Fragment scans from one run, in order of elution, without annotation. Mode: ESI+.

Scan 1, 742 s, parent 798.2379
Dominant (33-100%):
798.240
Intermediate (8-33%):
186.132, 228.819, 313.211, 375.245, 409.791, 460.310, 467.820, 525.360, 576.902, 607.421, 611.421, 711.241, 769.780

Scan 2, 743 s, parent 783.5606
Dominant (33-100%):
783.563
Intermediate (8-33%):
274.204, 302.720, 311.026, 380.265, 409.295, 496.342, 505.349, 583.396, 700.508, 737.533, 764.218, 764.558, 780.784

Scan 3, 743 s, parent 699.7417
Dominant (33-100%):
699.738
Intermediate (8-33%):
87.045, 158.968, 335.227, 429.181, 431.286, 497.337, 516.914, 569.388, 570.910, 663.224, 678.480, 680.486, 698.085

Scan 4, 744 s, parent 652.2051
Dominant (33-100%):
652.210
Intermediate (8-33%):
175.138, 439.294, 496.337, 583.416, 584.428
Minor (0-8%):
56.071, 409.774, 415.269, 446.306, 526.354, 562.435, 642.297, 649.456

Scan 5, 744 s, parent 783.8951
Dominant (33-100%):
783.892
Intermediate (8-33%):
467.321, 496.848, 764.221, 764.548
Minor (0-8%):
373.238, 389.265, 409.783, 417.147, 437.291, 447.314, 466.324, 524.850, 771.517

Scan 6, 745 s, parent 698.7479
Dominant (33-100%):
81.037, 158.966, 344.228, 395.766, 409.343, 418.274, 475.282, 525.382, 526.362, 656.482, 657.945, 663.953, 682.800, 694.999

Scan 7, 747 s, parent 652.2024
Dominant (33-100%):
652.205
Intermediate (8-33%):
287.175, 369.180, 380.255, 430.277, 460.322, 496.342, 515.069, 516.084, 525.330, 554.891, 584.267, 584.411, 643.953

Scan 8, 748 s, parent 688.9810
Dominant (33-100%):
688.982
Intermediate (8-33%):
219.811, 287.175, 288.200, 387.241, 395.263, 401.943, 402.266, 475.324, 537.377, 540.358, 613.927, 621.430, 673.943

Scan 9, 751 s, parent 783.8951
Dominant (33-100%):
783.895
Minor (0-8%):
117.096, 247.833, 342.231, 371.740, 380.251, 389.254, 409.276, 447.314, 467.319, 563.395, 583.407, 611.955, 747.254

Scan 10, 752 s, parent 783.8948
Dominant (33-100%):
783.892
Minor (0-8%):
117.096, 352.246, 380.760, 409.276, 438.297, 438.809, 447.303, 467.327, 525.365, 554.389, 583.407, 679.482, 737.519

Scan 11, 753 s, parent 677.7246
Dominant (33-100%):
677.722
Intermediate (8-33%):
115.079, 322.220, 363.242, 380.257, 517.993, 547.425, 547.881, 580.392, 611.906, 631.275, 641.702, 661.457, 675.474

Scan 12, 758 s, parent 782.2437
Dominant (33-100%):
186.127, 313.211, 351.237, 380.253, 389.260, 409.276, 438.299, 467.328, 467.827, 496.347, 525.374, 554.887, 563.399, 737.515

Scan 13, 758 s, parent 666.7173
Dominant (33-100%):
168.038, 205.092, 235.159, 335.229, 386.262, 395.273, 430.194, 439.295, 492.658, 496.819, 524.850, 652.526, 663.467, 666.711

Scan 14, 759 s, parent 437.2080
Dominant (33-100%):
437.206
Intermediate (8-33%):
163.002, 169.070, 175.120, 184.227, 198.997, 203.070, 217.045, 236.173, 256.070, 299.171, 327.233, 419.201, 423.179

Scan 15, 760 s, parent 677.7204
Dominant (33-100%):
677.724
Intermediate (8-33%):
247.845, 409.287
Minor (0-8%):
177.000, 215.171, 287.199, 313.201, 373.240, 409.773, 431.318, 447.328, 467.314, 632.093, 634.437

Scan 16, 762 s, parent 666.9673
Dominant (33-100%):
666.962
Intermediate (8-33%):
90.980, 163.062, 189.011, 226.959, 230.982, 277.011, 294.945, 310.071, 429.178, 433.288, 458.310, 525.343, 562.385

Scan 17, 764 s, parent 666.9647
Dominant (33-100%):
666.965
Intermediate (8-33%):
90.977, 315.708, 373.255, 436.323, 438.297, 468.802, 503.401, 525.359, 533.368, 540.874, 612.434, 612.938, 636.690

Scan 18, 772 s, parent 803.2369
Dominant (33-100%):
803.243
Intermediate (8-33%):
157.111, 163.006, 186.126, 247.833, 274.118, 473.169, 505.348, 525.354, 603.438, 750.169, 765.020
Minor (0-8%):
438.298, 467.328

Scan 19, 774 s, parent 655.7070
Dominant (33-100%):
655.713
Intermediate (8-33%):
206.149, 330.209, 351.233, 409.279, 415.937, 466.305, 497.354, 512.677, 513.033, 583.432, 585.773, 612.467, 627.936

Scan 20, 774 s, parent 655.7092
Dominant (33-100%):
655.709
Intermediate (8-33%):
255.167, 300.138, 315.198, 331.219, 359.229, 424.279, 467.330, 505.327, 567.468, 576.391, 583.422, 637.420, 653.431

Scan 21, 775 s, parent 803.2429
Dominant (33-100%):
803.242
Intermediate (8-33%):
226.952, 301.226, 351.233, 410.273, 467.325, 612.423
Minor (0-8%):
186.129, 437.787, 438.310, 496.850, 525.861, 728.527, 748.543

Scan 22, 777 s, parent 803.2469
Dominant (33-100%):
803.246
Intermediate (8-33%):
447.306
Minor (0-8%):
158.969, 186.130, 301.000, 350.226, 380.254, 439.306, 468.318, 505.356, 554.377, 556.404, 738.225, 761.782

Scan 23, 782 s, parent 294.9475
Dominant (33-100%):
115.968, 117.963
Intermediate (8-33%):
71.943, 97.956, 100.959, 116.964, 119.105, 119.960, 120.962, 133.979, 158.970, 188.966, 229.961, 267.107

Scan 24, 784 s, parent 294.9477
Dominant (33-100%):
115.967, 117.964
Intermediate (8-33%):
90.981, 98.967, 116.974, 118.960, 119.959, 133.981, 153.027, 158.970, 172.091, 229.965, 247.972, 254.293

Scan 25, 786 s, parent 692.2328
Dominant (33-100%):
692.231
Intermediate (8-33%):
134.843, 153.108, 247.840, 262.842, 336.208, 373.249, 377.230, 401.275, 431.277, 475.308, 554.379, 577.379, 577.876

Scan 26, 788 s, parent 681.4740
Dominant (33-100%):
117.091, 325.214, 410.260, 681.483
Intermediate (8-33%):
261.181, 380.255, 424.782, 475.316, 488.341, 525.354, 546.699, 634.951, 668.120, 678.721

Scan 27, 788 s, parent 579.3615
Dominant (33-100%):
579.367
Intermediate (8-33%):
121.880, 227.038, 275.014, 327.238, 328.232, 329.252, 342.072, 343.226, 344.234, 353.173, 373.235, 441.204, 480.819

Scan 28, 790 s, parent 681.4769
Dominant (33-100%):
681.477
Intermediate (8-33%):
265.060, 328.203, 357.907, 381.757, 445.305, 461.214, 502.830, 540.862, 554.381, 571.037, 604.741, 670.454, 677.799

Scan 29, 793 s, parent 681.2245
Dominant (33-100%):
681.233
Intermediate (8-33%):
133.087, 163.014, 171.091, 216.134, 233.087, 337.725, 380.255, 388.749, 435.953, 436.290, 496.338, 642.461, 657.045

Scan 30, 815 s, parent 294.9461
Dominant (33-100%):
115.967, 117.962, 119.962, 158.969
Intermediate (8-33%):
115.989, 116.972, 118.966, 133.980, 135.976, 145.074, 213.944, 229.963, 231.959, 249.966

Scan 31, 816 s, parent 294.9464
Dominant (33-100%):
115.966, 117.962
Intermediate (8-33%):
76.942, 90.983, 115.902, 116.970, 119.958, 120.962, 133.976, 135.973, 141.022, 158.966, 229.966, 254.283

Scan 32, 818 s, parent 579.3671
Dominant (33-100%):
579.368
Intermediate (8-33%):
61.950, 173.139, 242.216, 299.043, 327.230, 351.248, 373.232
Minor (0-8%):
147.116, 184.989, 210.060, 217.047, 248.065, 443.348

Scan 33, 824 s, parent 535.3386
Dominant (33-100%):
535.338
Intermediate (8-33%):
90.979, 163.000, 176.039, 226.948, 271.155, 301.215, 323.127, 336.811, 355.261, 366.191, 401.155, 409.195, 520.656

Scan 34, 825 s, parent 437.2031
Dominant (33-100%):
437.206
Intermediate (8-33%):
151.122, 163.007, 185.027, 207.025, 231.052, 238.058, 239.046, 255.060, 373.237, 393.247, 398.269, 435.278, 435.344

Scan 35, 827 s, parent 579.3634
Dominant (33-100%):
579.367
Intermediate (8-33%):
132.990, 197.099, 328.238
Minor (0-8%):
90.981, 107.972, 172.070, 195.000, 199.032, 227.095, 239.049, 270.990, 371.257, 577.330

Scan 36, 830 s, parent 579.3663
Dominant (33-100%):
579.364
Intermediate (8-33%):
276.995, 300.202, 309.190, 328.232, 332.916, 336.083, 343.243, 373.260, 394.149, 447.086, 511.435, 513.356, 533.899

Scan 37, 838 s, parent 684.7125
Dominant (33-100%):
684.709
Intermediate (8-33%):
162.997, 177.011, 231.091, 255.059, 332.875, 343.218, 409.272, 420.088, 482.818, 504.325, 637.418, 648.683, 670.983

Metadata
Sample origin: Mus musculus
Instrument: maXis
Run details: time: day of treatment: d1; treatment stage: Treatment; method: C18 reverse phase, positive ESI LC-MS/MS; treatment: GOS in drinking water; material: feces
